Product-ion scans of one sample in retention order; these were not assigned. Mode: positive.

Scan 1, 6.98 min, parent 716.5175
173.153(100.0)
115.108(86.6)
214.154(52.2)
233.174(39.2)
117.088(38.3)
272.195(32.3)
714.551(32.0)
243.176(29.8)
231.199(27.7)
713.551(26.7)
185.131(26.3)
175.130(25.8)
330.241(20.6)
81.026(18.7)
487.317(17.8)
283.265(17.2)
174.154(16.4)
267.230(16.4)
101.091(15.8)
349.265(15.4)
485.343(12.6)
543.391(12.1)

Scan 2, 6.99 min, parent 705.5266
117.088(100.0)
173.153(76.7)
115.109(76.5)
175.132(67.8)
233.177(31.5)
227.200(27.3)
291.214(19.4)
174.155(16.8)
231.195(13.6)
101.090(11.9)
234.176(10.9)
283.264(10.8)
176.135(10.5)
115.071(8.5)
99.076(8.0)
228.203(7.2)
118.092(7.0)
309.275(6.6)
349.265(6.5)
703.545(6.5)
255.228(6.1)
524.384(5.7)

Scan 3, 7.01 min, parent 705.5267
117.088(100.0)
173.152(90.5)
115.110(74.5)
175.133(73.9)
233.175(52.2)
291.219(18.3)
101.093(18.2)
231.194(17.4)
227.203(15.9)
115.073(14.5)
176.132(13.7)
255.236(13.3)
118.093(13.3)
349.259(11.4)
159.135(9.9)
283.262(9.5)
116.113(9.5)
234.181(9.2)
108.083(9.1)
407.302(9.1)
87.040(8.1)
465.344(8.0)

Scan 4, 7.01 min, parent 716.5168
173.153(100.0)
115.108(54.3)
214.155(46.8)
713.552(46.1)
243.176(43.8)
185.132(36.1)
117.089(35.9)
231.194(32.9)
714.557(28.8)
101.092(23.7)
301.220(20.3)
174.154(19.7)
272.198(19.3)
233.174(18.4)
175.131(16.4)
81.026(14.9)
289.235(12.1)
545.365(9.5)
267.229(9.2)
347.277(6.9)
543.387(6.8)
429.277(6.7)

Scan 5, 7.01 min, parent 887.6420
887.643(100.0)
175.131(10.8)
227.201(9.7)
244.168(7.8)
885.631(6.3)
215.144(6.1)
117.088(6.0)
233.173(4.9)
621.420(4.8)
255.236(4.7)
273.186(4.5)
737.498(4.4)
563.379(4.1)
302.211(4.0)
331.228(3.9)
679.463(3.8)
505.332(3.7)
389.252(3.4)
447.292(3.3)
186.123(2.9)
795.540(2.8)
331.723(2.6)

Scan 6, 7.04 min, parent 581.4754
581.476(100.0)
411.364(14.7)
395.365(2.3)
412.364(1.9)
579.498(1.4)
227.198(1.4)
279.233(1.3)
413.369(1.2)
579.472(1.1)
263.220(0.8)
396.376(0.8)
299.259(0.8)
138.086(0.7)
241.213(0.7)
253.223(0.7)
563.539(0.7)
578.481(0.6)
255.201(0.6)
558.018(0.6)

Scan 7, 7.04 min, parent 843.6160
843.617(100.0)
227.200(6.3)
255.231(6.2)
841.647(3.4)
117.089(2.4)
839.664(2.1)
284.270(1.9)
840.621(1.5)
283.254(1.5)
175.132(1.5)
256.235(1.3)
262.197(1.3)
133.083(1.2)
840.910(1.1)
253.215(1.0)
233.167(1.0)
299.263(1.0)
314.218(0.9)
349.255(0.9)
337.244(0.9)
87.062(0.8)
166.125(0.8)

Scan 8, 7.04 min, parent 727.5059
727.508(100.0)
725.585(20.5)
725.531(20.4)
724.569(12.0)
725.025(10.4)
173.154(8.3)
723.579(8.3)
309.269(5.6)
723.544(5.0)
152.088(4.3)
310.280(4.3)
231.199(3.8)
214.162(3.4)
115.109(3.2)
720.117(3.0)
724.633(3.0)
347.278(2.8)
270.246(2.7)
664.461(2.7)
359.251(2.6)
411.369(2.6)
685.433(2.6)

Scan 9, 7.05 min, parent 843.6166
843.617(100.0)
227.199(5.4)
841.625(4.0)
228.205(2.5)
255.230(2.3)
117.086(1.8)
175.135(1.8)
269.248(1.7)
840.583(1.5)
299.263(1.5)
133.083(1.4)
241.217(1.3)
233.176(1.2)
840.669(1.1)
841.700(1.1)
191.142(1.1)
701.479(1.0)
841.523(1.0)
177.107(1.0)
159.137(1.0)
99.079(0.9)
283.259(0.9)

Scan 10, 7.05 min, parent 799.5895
799.590(100.0)
255.232(56.9)
256.236(13.1)
175.130(7.8)
795.629(5.9)
797.616(3.8)
117.089(3.6)
299.259(3.4)
147.043(3.2)
795.542(2.8)
263.112(2.7)
233.172(2.7)
387.312(2.6)
797.565(2.5)

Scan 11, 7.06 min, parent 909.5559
909.556(100.0)
255.231(8.0)
117.088(5.3)
905.599(5.2)
281.246(5.0)
175.131(5.0)
233.175(4.4)
256.241(3.0)
115.071(2.9)
157.121(2.5)
905.652(2.4)
159.130(2.2)
204.156(2.2)
227.201(2.1)
251.184(2.0)
166.136(1.9)
309.281(1.9)
253.215(1.8)
906.600(1.7)
291.217(1.7)
101.091(1.6)
159.103(1.5)

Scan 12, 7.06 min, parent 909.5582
909.556(100.0)
281.247(10.3)
255.234(9.5)
233.176(8.0)
905.600(7.5)
175.134(6.6)
906.601(5.2)
166.127(4.1)
117.087(3.1)
227.198(3.1)
907.598(3.0)
907.641(2.9)
99.077(2.8)
349.261(2.8)
262.199(2.8)
291.219(2.5)
256.238(2.5)
407.300(2.3)
541.385(2.2)
101.093(2.0)
224.170(2.0)
293.209(2.0)

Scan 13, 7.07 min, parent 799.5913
799.590(100.0)
255.233(46.0)
256.234(9.3)
117.088(4.8)
797.622(4.5)
387.311(2.7)
795.551(2.5)
299.262(1.9)

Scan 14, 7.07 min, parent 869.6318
869.632(100.0)
227.199(22.1)
281.247(16.9)
866.533(10.9)
283.264(9.0)
865.534(8.1)
865.612(5.5)
253.217(5.2)
841.096(4.9)
867.526(4.9)
867.619(4.9)
267.237(4.9)
415.245(4.7)
157.120(3.5)
199.166(3.5)
255.226(3.4)
283.217(3.0)
195.808(2.9)
228.204(2.9)
421.352(2.8)
99.079(2.7)
866.644(2.7)

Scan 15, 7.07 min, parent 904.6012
255.233(100.0)
902.621(74.5)
904.597(51.6)
256.233(25.2)
175.133(23.9)
901.684(19.4)
137.104(16.4)
117.088(14.7)
900.653(12.0)
309.275(11.4)
133.082(10.1)
233.173(9.8)
258.164(9.8)
89.057(9.0)
235.159(8.9)
206.143(8.6)
753.507(8.1)
239.099(7.8)
157.122(7.0)
760.051(6.7)
251.184(6.4)
221.136(6.2)

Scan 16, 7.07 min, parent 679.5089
679.510(100.0)
267.233(46.2)
227.204(20.9)
268.237(14.1)
283.264(11.7)
117.087(10.5)
365.142(10.3)
283.172(8.8)
677.410(8.3)
133.087(6.5)
676.561(6.4)
371.255(6.3)
677.551(6.2)
231.215(5.8)
173.154(5.3)
284.177(5.3)
228.208(4.9)
311.256(4.3)
677.449(4.3)
85.093(4.2)
185.113(4.2)
209.113(4.2)

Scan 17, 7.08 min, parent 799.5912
799.591(100.0)
255.232(23.5)
797.613(6.5)
256.232(4.4)
283.264(3.6)
797.673(3.4)
227.200(3.0)
117.087(2.9)
796.620(2.8)
175.127(2.8)
115.074(2.7)
253.214(2.3)
228.197(2.2)
796.575(2.2)
157.122(2.1)
795.613(2.1)
797.526(2.0)
87.039(2.0)
355.204(1.9)
599.406(1.8)
657.463(1.7)
796.519(1.7)

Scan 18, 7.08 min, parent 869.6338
869.630(100.0)
866.538(32.0)
865.538(19.4)
867.545(13.7)
281.246(11.1)
227.199(9.1)
117.088(4.9)
199.167(4.1)
865.627(3.4)
99.078(2.9)
867.661(2.9)
267.237(2.8)
325.275(2.5)
255.233(2.3)
393.339(2.3)
496.327(2.2)
447.304(2.2)
866.389(2.1)
165.114(1.9)
356.925(1.9)
481.234(1.9)
615.867(1.9)

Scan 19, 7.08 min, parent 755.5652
755.564(100.0)
255.232(30.1)
752.602(8.1)
753.583(7.9)
256.232(7.7)
751.611(7.4)
737.503(3.8)
525.348(3.5)
496.341(3.4)
467.330(3.3)
227.201(3.1)
505.338(3.0)
215.144(2.8)
753.115(2.5)
380.745(2.5)
487.309(2.5)
554.379(2.5)
233.177(2.4)
284.860(2.4)
739.494(2.3)
262.257(2.3)
411.368(2.2)

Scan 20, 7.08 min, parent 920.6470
917.691(100.0)
916.620(47.3)
918.687(46.3)
233.172(45.9)
917.618(42.7)
215.142(42.2)
917.112(35.8)
117.087(34.3)
302.209(31.5)
175.131(28.3)
447.293(27.6)
737.505(27.4)
331.737(26.7)
99.076(24.7)
185.116(23.7)
621.422(23.7)
853.599(22.4)
561.366(20.5)
795.538(20.5)
677.445(20.3)
445.279(20.1)
273.185(19.9)

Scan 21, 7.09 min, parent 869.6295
865.530(100.0)
869.634(87.8)
866.530(79.9)
867.526(37.9)
281.250(16.1)
282.250(4.9)
99.077(4.2)
865.629(4.0)

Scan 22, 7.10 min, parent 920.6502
917.692(100.0)
175.130(33.9)
918.694(29.6)
244.163(23.6)
186.124(23.1)
737.495(20.9)
117.088(20.3)
505.335(19.3)
679.464(18.2)
157.119(18.1)
273.189(17.7)
215.144(17.5)
795.543(16.2)
563.373(14.1)
115.071(13.5)
331.225(13.5)
918.133(13.5)
101.093(13.2)
911.635(12.5)
916.650(12.2)
99.077(11.0)
270.709(11.0)

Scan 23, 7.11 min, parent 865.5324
865.531(100.0)
281.247(12.5)
255.229(8.6)
862.576(4.0)
282.253(3.0)
861.579(3.0)
256.235(2.8)
263.238(1.9)
863.653(1.9)
863.597(1.6)
309.271(1.5)
863.569(1.4)
253.218(1.2)
227.200(1.1)
233.177(1.1)
325.281(1.1)
862.668(1.1)
221.138(1.1)
351.166(1.0)
147.050(1.0)
177.113(1.0)
221.085(0.9)

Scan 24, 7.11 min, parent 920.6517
918.692(100.0)
917.685(93.4)
186.124(46.4)
737.502(45.3)
917.116(44.7)
679.468(39.6)
175.130(39.2)
331.230(37.0)
273.185(35.9)
447.294(33.1)
621.420(32.3)
505.331(30.7)
244.167(29.6)
117.088(29.0)
916.619(28.7)
360.251(28.1)
563.370(28.1)
101.093(27.7)
215.144(26.2)
389.254(25.9)
157.120(25.3)
340.235(22.5)

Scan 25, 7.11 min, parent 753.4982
255.232(100.0)
256.236(21.9)
99.077(6.8)
117.088(6.1)
137.105(5.9)
257.236(5.1)
751.581(5.1)
751.514(4.7)
215.148(4.4)
749.555(4.2)

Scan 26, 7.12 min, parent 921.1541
273.187(100.0)
917.687(96.4)
117.087(95.0)
302.210(88.7)
918.689(83.9)
244.167(79.4)
186.123(73.6)
175.131(68.9)
679.459(67.9)
215.143(64.9)
737.496(63.7)
331.225(57.9)
233.175(57.7)
563.375(53.6)
621.415(53.6)
99.076(53.0)
917.115(47.6)
235.160(40.9)
447.294(39.1)
795.537(38.7)
853.588(36.7)
360.244(34.5)

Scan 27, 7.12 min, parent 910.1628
233.176(100.0)
175.131(99.3)
117.088(89.1)
908.607(76.2)
262.197(64.0)
157.122(57.2)
108.083(53.1)
291.218(41.0)
137.104(38.5)
204.154(37.6)
255.232(34.5)
87.039(31.4)
99.076(30.2)
115.072(28.2)
349.263(25.6)
320.241(24.7)
101.093(20.8)
906.639(19.2)
251.186(17.7)
378.277(17.3)
483.356(17.3)
906.125(17.3)

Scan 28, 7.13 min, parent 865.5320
865.530(100.0)
255.231(22.4)
281.245(16.4)
253.216(14.0)
133.083(11.7)
862.581(9.9)
309.281(7.1)
861.577(6.4)
863.585(5.5)
862.096(5.0)
863.639(3.9)
325.265(3.8)
323.292(3.7)
324.295(3.7)
227.201(3.5)
256.242(3.4)
219.084(3.3)
863.114(3.3)
861.543(3.3)
254.219(3.2)
861.937(3.1)
199.167(2.9)

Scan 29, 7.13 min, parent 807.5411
807.543(100.0)
227.202(36.5)
805.560(22.7)
805.065(18.5)
309.285(14.0)
117.087(12.7)
255.232(11.5)
228.203(10.9)
175.132(9.5)
311.296(8.4)
281.243(7.8)
177.112(6.9)
803.603(6.6)
737.505(6.4)
493.333(6.1)
804.598(5.5)
344.270(5.2)
805.663(5.2)
465.340(5.0)
137.119(4.8)
115.067(4.7)
122.065(4.7)

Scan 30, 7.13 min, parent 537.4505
537.449(100.0)
535.437(3.8)
281.245(2.7)
282.272(2.7)
300.300(2.6)
135.117(2.4)
535.474(2.3)
411.369(2.2)
222.144(1.9)
535.335(1.9)
100.109(1.8)
198.114(1.8)
502.415(1.8)
155.139(1.8)
334.337(1.8)
157.098(1.7)
177.110(1.7)
535.661(1.7)
319.206(1.7)
358.183(1.7)
520.459(1.7)
121.099(1.6)

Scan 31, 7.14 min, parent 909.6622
233.174(100.0)
175.130(91.4)
204.154(60.7)
291.216(48.7)
117.088(48.1)
262.198(46.9)
101.093(42.0)
157.120(34.5)
115.072(31.6)
137.104(25.7)
349.263(25.3)
166.126(24.4)
320.242(22.5)
159.137(21.0)
108.082(20.5)
99.076(19.6)
541.397(16.4)
224.169(16.1)
255.231(14.1)
195.148(14.1)
291.719(14.1)
133.084(12.6)

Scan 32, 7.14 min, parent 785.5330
785.532(100.0)
781.578(63.0)
783.582(48.3)
782.586(42.9)
783.052(39.0)
227.201(32.3)
175.129(8.3)
117.091(8.0)
283.265(7.0)
228.207(6.9)
215.155(6.5)
133.085(6.4)
267.231(6.0)
633.421(4.8)
89.054(4.7)
781.663(4.7)
157.119(4.6)
173.109(4.1)
227.174(4.0)
782.676(3.7)
346.226(3.6)
782.808(3.6)

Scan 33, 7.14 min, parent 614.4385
283.263(100.0)
611.523(80.8)
227.203(70.5)
117.088(46.6)
108.081(43.2)
186.126(34.8)
612.539(32.9)
411.366(31.1)
137.102(28.0)
175.135(26.4)
166.125(26.1)
87.039(22.7)
157.125(18.9)
115.071(18.6)
282.270(18.0)
407.301(16.8)
505.348(16.8)
218.108(15.5)
204.147(15.2)
81.066(14.6)
244.169(14.3)
195.146(13.0)

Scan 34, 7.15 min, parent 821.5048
821.505(100.0)
281.249(34.2)
255.232(9.4)
117.089(5.7)
818.558(4.9)
819.546(3.8)
819.588(3.7)
282.262(3.6)
199.172(3.3)
256.234(3.0)
227.199(2.4)
817.560(2.2)
818.644(2.2)
817.631(2.2)
175.131(2.1)
133.084(1.8)
115.071(1.8)
413.325(1.8)
99.076(1.7)
263.238(1.6)
233.171(1.6)
265.158(1.6)

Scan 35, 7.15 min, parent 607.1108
117.087(100.0)
175.134(80.5)
166.130(51.3)
108.085(48.3)
137.105(39.4)
233.174(33.8)
101.092(28.1)
99.076(27.5)
87.042(26.1)
115.071(24.2)
157.122(22.2)
195.147(21.2)
367.268(17.9)
425.305(16.6)
135.100(15.9)
118.091(15.6)
411.361(15.2)
133.085(14.9)
241.220(14.2)
176.142(13.2)
393.356(13.2)
604.466(13.2)

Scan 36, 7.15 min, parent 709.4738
255.233(100.0)
256.236(21.6)
707.577(15.6)
706.531(5.8)

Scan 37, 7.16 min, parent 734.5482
117.089(100.0)
233.177(66.2)
173.151(61.8)
115.109(43.3)
255.237(34.5)
281.247(33.9)
227.199(26.3)
283.266(26.0)
115.076(25.4)
175.131(21.3)
157.121(15.4)
351.275(15.4)
411.368(15.1)
423.369(14.7)
732.998(14.4)
731.509(13.8)
231.194(13.5)
234.178(13.5)
205.164(13.2)
293.173(13.2)
716.442(12.9)
407.308(12.5)

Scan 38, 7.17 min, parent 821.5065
821.502(100.0)
281.247(21.6)
255.232(10.1)
253.216(6.5)
282.251(4.4)
818.561(4.2)
263.236(2.8)
199.170(2.8)
817.542(2.3)
175.134(1.9)
256.234(1.7)
819.564(1.7)
227.197(1.7)
117.087(1.6)
115.073(1.5)
818.638(1.5)
166.123(1.4)
326.275(1.4)
309.284(1.3)
763.628(1.3)
325.271(1.3)
191.070(1.3)

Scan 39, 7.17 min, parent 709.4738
255.232(100.0)
256.239(14.4)
707.582(13.2)
115.073(7.2)
706.524(7.0)
195.152(4.2)
87.040(4.1)
707.473(4.1)

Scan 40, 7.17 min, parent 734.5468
117.088(100.0)
173.153(50.3)
175.131(49.7)
233.174(25.3)
115.107(24.8)
174.159(18.2)
101.092(17.8)
731.541(14.2)
227.198(13.2)
267.228(12.5)
283.261(11.8)
405.355(11.5)
411.366(11.0)
255.239(10.1)
279.200(8.9)
349.254(8.7)
231.162(7.9)
195.148(7.4)
257.247(7.0)
407.293(7.0)
231.195(6.7)
235.167(6.7)

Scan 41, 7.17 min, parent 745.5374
117.088(100.0)
175.133(58.5)
227.201(52.2)
115.108(42.0)
108.082(39.8)
233.173(37.1)
137.107(36.6)
243.175(36.0)
173.152(34.6)
195.147(34.6)
272.197(33.9)
742.504(31.0)
231.198(30.8)
99.076(29.0)
214.154(26.5)
157.120(25.6)
81.027(25.4)
742.012(23.8)
291.218(23.2)
743.594(21.8)
166.126(16.8)
742.587(15.7)

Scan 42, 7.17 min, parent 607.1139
175.133(100.0)
117.088(98.5)
108.081(71.5)
233.170(52.1)
99.076(33.5)
87.039(30.0)
137.102(24.4)
166.126(20.7)
291.217(16.7)
204.150(16.3)
483.360(16.3)
115.074(14.6)
195.151(14.4)
79.062(14.1)
157.117(13.7)
101.096(13.1)
118.092(12.6)
262.197(11.7)
231.164(11.1)
407.294(10.4)
425.305(9.8)
281.254(9.6)

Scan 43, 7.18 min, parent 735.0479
117.088(100.0)
115.108(87.9)
173.152(85.0)
175.130(72.5)
233.176(42.2)
174.157(23.4)
291.216(21.4)
231.196(20.6)
411.363(16.4)
227.197(15.5)
267.238(12.7)
101.093(12.5)
115.071(12.4)
733.533(12.4)
283.260(11.6)
732.556(11.0)
349.259(8.9)
732.489(8.8)
523.382(8.5)
116.112(8.4)
289.236(8.2)
99.076(7.6)

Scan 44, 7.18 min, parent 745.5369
117.088(100.0)
742.012(81.2)
173.152(79.7)
175.135(74.4)
227.200(72.6)
233.173(63.5)
243.178(60.0)
214.155(53.0)
115.108(43.6)
742.509(39.8)
185.133(37.2)
231.198(30.6)
291.219(26.7)
741.583(26.3)
741.545(23.7)
87.039(22.7)
99.079(22.6)
101.091(22.0)
166.126(21.4)
272.195(20.3)
115.071(19.4)
429.283(18.8)

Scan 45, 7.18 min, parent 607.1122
117.088(100.0)
175.131(91.6)
108.084(68.8)
233.177(32.6)
166.124(24.0)
137.104(23.6)
157.118(23.6)
425.316(21.1)
291.214(16.2)
588.534(15.6)
87.035(14.7)
483.344(13.7)
115.074(12.6)
195.154(12.6)
101.092(11.2)
199.137(10.9)
605.466(10.9)
367.270(10.7)
605.404(10.3)
605.530(9.9)
231.161(9.3)
541.401(8.6)

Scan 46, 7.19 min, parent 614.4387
175.131(100.0)
117.088(79.9)
283.263(77.4)
215.147(53.8)
255.230(51.9)
166.125(44.3)
611.519(41.1)
505.331(40.1)
99.077(35.7)
196.137(29.6)
115.072(29.3)
186.124(29.3)
233.174(27.7)
195.805(25.5)
447.281(24.5)
563.366(23.3)
177.114(22.0)
108.081(21.3)
273.195(21.3)
81.026(21.0)
195.147(21.0)
157.121(19.8)

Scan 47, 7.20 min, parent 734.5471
115.109(100.0)
117.090(97.7)
173.152(94.9)
175.132(82.1)
233.173(43.4)
227.201(38.3)
281.245(26.1)
291.220(22.3)
99.077(17.9)
176.135(15.6)
231.195(15.4)
231.164(13.4)
174.156(12.7)
234.175(12.2)
411.374(12.2)
118.091(12.0)
228.204(9.4)
232.190(8.5)
145.121(8.2)
731.542(7.7)
349.252(7.4)
116.109(7.2)

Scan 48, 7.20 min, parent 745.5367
742.004(100.0)
741.503(41.0)
173.151(39.7)
742.508(39.6)
117.088(36.2)
115.109(32.3)
175.131(27.2)
214.154(24.0)
185.134(20.7)
743.019(20.7)
742.587(19.5)
227.201(17.8)
233.177(13.3)
231.196(12.0)
301.217(10.4)
243.177(10.1)
272.199(9.5)
741.593(9.4)
743.525(9.3)
429.278(7.9)
115.073(7.6)
157.122(7.5)

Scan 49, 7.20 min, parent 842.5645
842.565(100.0)
840.089(34.1)
253.215(23.8)
840.585(20.3)
839.620(8.8)
133.087(5.0)
115.069(4.2)
117.085(4.2)
227.197(4.1)
838.642(3.9)
254.225(3.8)
469.236(3.7)
225.186(3.6)
346.190(3.5)
137.102(3.3)
372.216(3.3)
565.364(3.3)
175.135(3.2)
584.826(3.2)
771.441(3.0)
123.115(3.0)
81.065(2.9)

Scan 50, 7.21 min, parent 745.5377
742.007(100.0)
742.503(57.1)
214.154(54.9)
117.088(51.2)
173.152(47.6)
741.505(46.0)
175.134(30.8)
233.174(29.8)
115.108(26.3)
243.177(25.0)
743.007(24.5)
185.132(21.8)
108.083(18.4)
272.197(16.5)
742.582(16.1)
137.105(13.8)
101.089(13.5)
227.200(13.5)
157.119(12.6)
743.507(11.8)
291.220(10.9)
743.588(10.7)

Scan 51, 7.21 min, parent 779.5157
777.478(100.0)
281.247(64.6)
282.251(14.8)
255.232(5.0)
117.090(4.9)
776.538(4.1)

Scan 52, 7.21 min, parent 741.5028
741.508(100.0)
227.200(31.2)
117.088(31.2)
739.023(25.7)
173.152(21.8)
115.108(21.1)
175.132(19.3)
738.554(15.5)
739.526(15.4)
185.131(14.6)
739.570(13.8)
228.204(13.3)
737.548(11.1)
214.154(9.2)
231.195(8.8)
243.179(7.9)
233.172(7.5)
330.250(7.1)
349.257(7.0)
81.026(6.7)
115.072(6.0)
281.248(5.6)

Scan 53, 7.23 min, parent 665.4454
255.232(100.0)
663.553(14.0)
256.231(10.4)
663.471(8.4)

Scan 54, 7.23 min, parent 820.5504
820.548(100.0)
255.233(43.3)
818.572(27.9)
816.619(23.7)
817.627(18.3)
253.218(17.2)
818.073(11.9)
256.236(11.7)
117.088(8.5)
654.608(7.2)
636.588(4.7)
312.298(4.1)
177.115(4.0)
281.246(4.0)
637.582(4.0)
422.242(3.8)
223.146(3.7)
624.412(3.5)
159.079(3.4)
175.131(3.4)
815.604(3.4)
322.241(3.3)

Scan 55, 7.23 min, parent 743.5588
741.508(100.0)
173.152(74.3)
741.582(60.5)
115.108(57.8)
742.004(57.4)
175.130(55.5)
214.155(51.9)
117.088(48.7)
231.193(39.7)
272.197(31.5)
81.027(28.2)
233.174(26.5)
185.132(25.2)
243.177(25.0)
291.220(23.7)
289.237(21.9)
301.218(18.8)
371.240(14.6)
108.082(14.4)
174.152(13.4)
137.106(12.8)
115.069(12.6)

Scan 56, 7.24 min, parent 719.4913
719.491(100.0)
227.202(34.4)
717.512(24.6)
717.014(20.4)
255.226(10.0)
256.237(9.0)
273.186(6.2)
716.544(6.2)
177.112(5.7)
108.081(5.2)
664.461(4.9)
283.261(4.7)
663.445(4.7)
267.184(4.4)
413.384(4.2)
115.070(3.3)
345.226(3.3)
496.824(3.0)
717.675(2.9)
132.100(2.8)
285.263(2.8)
302.211(2.8)

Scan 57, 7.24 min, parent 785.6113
785.612(100.0)
253.218(17.5)
781.581(17.0)
782.604(8.0)
255.233(7.8)
783.612(6.7)
782.570(5.5)
781.650(5.1)
233.173(5.0)
133.080(4.8)
783.541(4.8)
215.146(4.3)
782.648(3.8)
269.248(3.7)
137.103(3.3)
121.099(3.3)
421.256(3.3)
379.228(3.1)
173.143(2.8)
315.221(2.8)
161.118(2.8)
604.575(2.8)

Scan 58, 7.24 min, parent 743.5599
173.152(100.0)
115.107(65.2)
741.589(58.2)
214.154(50.0)
185.132(49.4)
233.174(43.5)
243.178(41.4)
117.088(36.5)
741.507(35.5)
231.197(33.3)
742.008(32.0)
175.132(27.2)
272.197(19.4)
289.237(17.6)
101.090(16.2)
301.219(14.4)
311.221(12.7)
166.126(11.9)
174.154(11.8)
81.028(11.6)
487.319(9.5)
269.721(9.2)

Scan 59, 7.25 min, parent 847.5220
847.520(100.0)
843.572(9.5)
241.217(5.4)
844.570(5.2)
281.249(3.3)
844.042(3.0)
175.132(2.5)
255.235(2.0)
133.085(1.9)
844.628(1.9)
845.549(1.7)
843.069(1.7)
282.250(1.5)
221.138(1.3)
308.274(1.3)
117.087(1.2)
845.675(1.2)
233.177(1.2)
99.078(1.2)
227.193(1.2)
265.169(1.2)
297.246(1.2)

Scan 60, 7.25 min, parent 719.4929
719.488(100.0)
717.509(33.2)
227.201(21.1)
717.020(17.2)
228.208(16.8)
255.230(16.8)
175.135(9.3)
283.176(7.6)
583.396(7.2)
664.457(7.1)
717.976(7.1)
501.389(6.6)
273.694(6.3)
257.178(6.2)
371.235(5.9)
495.265(5.9)
332.736(5.6)
256.234(5.4)
267.234(5.4)
389.257(5.4)
284.263(5.3)
409.270(5.3)

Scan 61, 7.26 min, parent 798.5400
798.538(100.0)
796.556(22.4)
796.054(14.0)
253.217(12.8)
115.110(5.1)
175.132(4.7)
177.111(4.3)
796.638(4.2)
233.174(4.1)
173.153(4.0)
282.259(3.6)
795.554(3.6)
269.248(3.5)
298.240(3.2)
421.938(3.1)
99.075(3.0)
795.597(2.8)
131.069(2.6)
117.089(2.6)
166.127(2.5)
228.998(2.5)
161.113(2.5)

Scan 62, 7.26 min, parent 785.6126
785.612(100.0)
253.218(9.2)
783.495(5.8)
782.581(5.8)
175.128(5.0)
255.228(4.3)
783.588(4.0)
256.239(3.7)
783.632(3.4)
133.082(3.3)
783.554(3.3)
784.013(3.3)
281.249(3.1)
99.114(3.0)
781.608(2.9)
305.153(2.9)
782.498(2.7)
215.140(2.6)
108.081(2.6)
380.764(2.4)
385.294(2.3)
781.565(2.3)

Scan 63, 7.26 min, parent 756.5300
756.525(100.0)
281.249(39.4)
754.552(19.8)
755.012(17.8)
753.592(14.1)
754.056(12.8)
253.217(12.1)
282.244(10.2)
753.493(7.7)
227.200(7.3)
117.091(7.2)
254.222(7.0)
185.134(5.7)
307.264(5.6)
219.212(5.3)
753.651(5.3)
108.084(4.8)
272.193(4.8)
199.167(4.6)
214.152(4.5)
89.055(4.4)
177.116(4.1)

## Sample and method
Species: Homo sapiens
Instrument: maXis
Study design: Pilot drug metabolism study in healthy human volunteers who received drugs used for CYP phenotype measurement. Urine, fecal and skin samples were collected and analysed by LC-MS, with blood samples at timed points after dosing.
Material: skin
Clinical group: healthy
Project: DrugMetabolism
Accession: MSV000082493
